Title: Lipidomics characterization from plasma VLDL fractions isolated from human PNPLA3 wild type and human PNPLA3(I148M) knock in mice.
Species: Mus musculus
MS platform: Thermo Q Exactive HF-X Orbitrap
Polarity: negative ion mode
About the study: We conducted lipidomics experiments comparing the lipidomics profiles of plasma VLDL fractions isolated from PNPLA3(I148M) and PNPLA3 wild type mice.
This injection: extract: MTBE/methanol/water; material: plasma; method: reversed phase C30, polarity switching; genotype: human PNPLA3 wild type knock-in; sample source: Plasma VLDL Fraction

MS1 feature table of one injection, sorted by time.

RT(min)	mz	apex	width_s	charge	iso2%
10.18	610.8425	6.1e4	26	-	-
10.18	300.0815	5.9e4	16	-	-
10.19	367.1350	7.4e4	7	-	-
10.19	231.0485	6.4e4	8	-	-
10.21	702.5882	1.5e5	35	-	-
10.21	726.6456	8.8e4	6	-	-
10.21	550.9450	6.5e4	13	-	-
10.21	209.1544	5.6e4	7	-	-
10.21	317.0966	5.1e4	9	-	-
10.22	652.8287	7.7e4	6	-	-
10.22	642.8069	6.4e4	12	-	-
10.24	249.1181	9.1e4	47	-	-
10.24	280.0899	7.7e4	5	-	-
10.24	838.9484	7.6e4	37	-	-
10.25	568.8930	9.6e4	35	-	-
10.25	200.9189	5.0e4	4	-	-
10.27	769.5725	1.1e5	31	1	-
10.27	249.9638	9.8e4	18	-	-
10.27	458.8948	8.6e4	11	-	-
10.27	588.8360	7.5e4	6	-	-
10.27	500.9067	7.4e4	43	-	-
10.27	325.1845	7.0e4	13	-	-
10.28	249.0144	9.0e4	17	-	-
10.28	484.9550	6.8e4	12	-	-
10.28	552.9426	5.5e4	10	-	-
10.31	814.6015	5.4e4	6	-	-
10.32	248.9278	7.0e4	9	-	-
10.34	224.9326	1.3e5	36	-	-
10.35	359.1081	8.8e4	188	-	-
10.35	248.7301	7.2e4	7	-	-
10.35	396.8918	6.3e4	15	-	-
10.35	357.0643	6.2e4	39	-	-
10.37	304.9143	6.5e4	11	-	-
10.38	550.8804	9.9e4	40	-	-
10.40	294.9538	8.5e4	14	-	-
10.40	624.8593	7.5e4	75	-	-
10.40	237.0757	7.2e4	11	-	-
10.40	343.1241	7.2e4	23	-	-
10.40	466.9445	6.0e4	26	-	-
10.40	440.8892	4.7e4	11	-	-
10.41	311.1690	7.9e4	36	-	-
10.43	640.8100	8.9e4	19	-	-
10.43	550.9449	7.5e4	17	-	-
10.44	301.5243	5.9e4	9	-	-
10.44	399.9601	5.1e4	5	-	-
10.44	443.1517	5.1e4	4	-	-
10.46	514.8936	1.1e5	53	-	-
10.46	346.9972	7.7e4	14	-	-
10.46	357.1529	5.7e4	9	-	-
10.46	735.5817	5.4e4	8	-	-
10.46	616.8702	5.1e4	10	-	-
10.47	208.0725	1.0e5	45	-	-
10.47	280.0899	6.6e4	8	-	-
10.47	253.1448	5.9e4	15	-	-
10.47	439.4161	5.8e4	10	-	-
10.49	278.1110	6.0e4	7	-	-
10.49	372.1274	5.3e4	14	-	-
10.50	582.8818	7.2e4	36	-	-
10.50	688.9590	5.4e4	6	-	-
10.52	393.9434	1.0e5	17	-	-
10.52	467.9480	6.5e4	9	-	-
10.53	248.8301	1.0e5	27	-	-
10.55	249.9638	8.4e4	13	-	-
10.55	384.9484	7.9e4	22	-	-
10.55	294.1792	5.7e4	6	-	-
10.56	242.1764	9.4e4	31	-	-
10.56	652.8287	8.3e4	34	-	-
10.58	325.1844	8.5e4	24	-	-
10.58	248.7298	8.2e4	9	-	-
10.58	814.6017	6.1e4	5	-	-
10.59	248.9370	1.6e5	26	-	-
10.59	230.0415	6.7e4	13	-	-
10.60	210.8839	6.6e4	8	-	-
10.62	472.9357	7.6e4	17	-	-
10.63	534.9316	5.0e4	11	-	-
10.65	249.0098	1.4e5	27	-	-
10.65	262.9895	7.5e4	30	-	-
10.65	582.9088	7.4e4	28	-	-
10.66	250.9805	8.9e4	59	-	-
10.66	384.9484	7.7e4	4	-	-
10.68	219.0984	7.1e4	14	-	-
10.68	280.0898	6.5e4	12	-	-
10.68	458.8943	5.6e4	14	-	-
10.69	287.0693	6.4e4	12	-	-
10.71	200.9190	5.5e4	11	-	-
10.72	343.1241	7.1e4	19	-	-
10.75	243.0605	9.0e4	34	-	-
10.75	484.9549	8.6e4	58	-	-
10.75	249.2143	7.8e4	10	-	-
10.75	443.1508	3.9e4	7	-	-
10.77	250.1602	9.2e4	86	-	-
10.77	249.9638	7.4e4	5	-	-
10.80	540.8575	7.7e4	30	-	-
10.81	212.9106	1.6e5	10	-	-
10.81	727.6003	1.0e5	15	-	-
10.81	642.8068	8.1e4	27	-	-
10.81	403.0929	8.0e4	9	-	-
10.84	446.9061	1.5e5	25	-	-
10.84	362.9413	1.0e5	16	-	-
10.86	249.9639	1.0e5	10	-	-
10.87	330.1118	7.3e4	20	-	-
10.87	534.9310	6.9e4	12	-	-
10.89	726.6457	8.8e4	42	-	-
10.89	346.9975	8.6e4	16	-	-
10.89	735.5823	7.2e4	18	-	-
10.89	467.9477	7.2e4	8	-	-
10.90	656.8229	9.5e4	66	-	-
10.90	466.9445	5.2e4	17	-	-
10.91	248.8275	9.3e4	42	-	-
10.91	500.9064	6.2e4	7	-	-
10.91	640.8105	6.2e4	10	-	-
10.91	219.0983	5.9e4	10	-	-
10.91	690.9555	5.7e4	5	-	-
10.93	267.0679	7.8e4	43	-	-
10.97	304.9144	7.3e4	4	-	-
10.97	384.9483	7.2e4	27	-	-
10.97	316.9607	6.2e4	8	-	-
10.99	838.9487	8.8e4	42	-	-
10.99	367.1350	7.4e4	35	-	-
10.99	311.1691	7.2e4	23	-	-
11.00	250.9805	8.3e4	10	-	-
11.05	552.9424	7.3e4	28	-	-
11.06	248.7300	1.1e5	35	-	-
11.08	249.2144	7.8e4	6	-	-
11.08	230.0414	7.1e4	26	-	-
11.08	357.0641	6.7e4	7	-	-
11.09	294.9538	9.7e4	19	-	-
11.09	285.9092	8.2e4	9	-	-
11.09	372.1272	5.8e4	18	-	-
11.09	458.8938	5.2e4	11	-	-
11.09	212.9875	4.0e4	6	-	-
11.11	249.9638	1.1e5	9	-	-
11.11	735.5829	8.2e4	18	-	-
11.12	642.8064	8.8e4	19	-	-
11.15	248.9372	1.3e5	9	-	-
11.15	403.0930	8.8e4	32	-	-
11.15	550.9449	5.0e4	11	-	-
11.17	472.9360	8.0e4	19	-	-
11.17	399.9600	6.4e4	7	-	-
11.21	303.9141	7.5e4	8	-	-
11.22	249.9638	9.1e4	5	-	-
11.22	212.9649	8.5e4	24	-	-
11.24	353.9547	1.0e5	32	-	-
11.24	550.8803	9.0e4	9	-	-
11.24	229.0082	5.6e4	8	-	-
11.25	396.8919	5.5e4	7	-	-
11.28	236.9297	1.3e5	10	-	-
11.28	314.9093	1.2e5	7	-	-
11.28	250.9805	9.8e4	33	-	-
11.28	299.9194	5.4e4	8	-	-
11.30	756.9463	7.1e4	11	-	-
11.30	688.9575	5.2e4	14	-	-
11.31	367.1352	7.1e4	10	-	-
11.31	362.9414	6.8e4	5	-	-
11.33	287.0696	6.6e4	19	-	-
11.34	249.9637	8.8e4	12	-	-
11.34	440.8895	3.9e4	11	-	-
11.36	747.6175	1.0e5	34	-	-
11.36	230.0414	6.2e4	4	-	-
11.37	249.1189	9.9e4	14	-	-
11.37	247.7948	9.7e4	83	-	-
11.37	466.9451	6.5e4	8	-	-
11.37	500.9071	4.7e4	5	-	-
11.39	248.9371	1.2e5	11	-	-
11.40	224.9315	1.4e5	63	-	-
11.40	838.9486	8.5e4	55	-	-
11.40	536.8640	7.8e4	12	-	-
11.40	372.1275	6.4e4	7	-	-
11.40	393.9435	5.7e4	11	-	-
11.40	200.9190	5.0e4	10	-	-
11.45	242.1765	1.1e5	51	-	-
11.45	369.1029	5.4e4	10	-	-
11.46	249.2145	1.1e5	9	-	-
11.46	482.9576	9.1e4	85	-	-
11.46	550.8809	8.2e4	27	-	-
11.47	248.7292	1.0e5	11	-	-
11.49	314.9094	1.4e5	16	-	-
11.49	219.0984	6.5e4	16	-	-
11.49	472.9357	6.2e4	10	-	-
11.49	458.8946	5.2e4	9	-	-
11.50	325.1844	9.6e4	33	-	-
11.50	230.0415	7.7e4	43	-	-
11.53	248.8282	1.1e5	8	-	-
11.53	243.0604	9.6e4	49	-	-
11.53	424.8882	9.2e4	7	-	-
11.56	249.0399	1.4e5	4	-	-
11.56	538.9263	6.6e4	4	-	-
11.58	624.8592	9.8e4	22	-	-
11.58	726.6456	9.7e4	30	-	-
11.58	287.0988	7.3e4	7	-	-
11.61	353.9547	1.0e5	42	-	-
11.62	582.8810	8.0e4	6	-	-
11.62	582.9086	6.4e4	21	-	-
11.64	262.9896	8.8e4	38	-	-
11.64	384.9484	8.3e4	56	-	-
11.65	414.9852	6.2e4	11	-	-
11.67	249.1177	7.9e4	10	-	-
11.67	200.9191	5.6e4	12	-	-
11.68	514.9211	5.0e4	12	-	-
11.70	253.1448	7.1e4	15	-	-
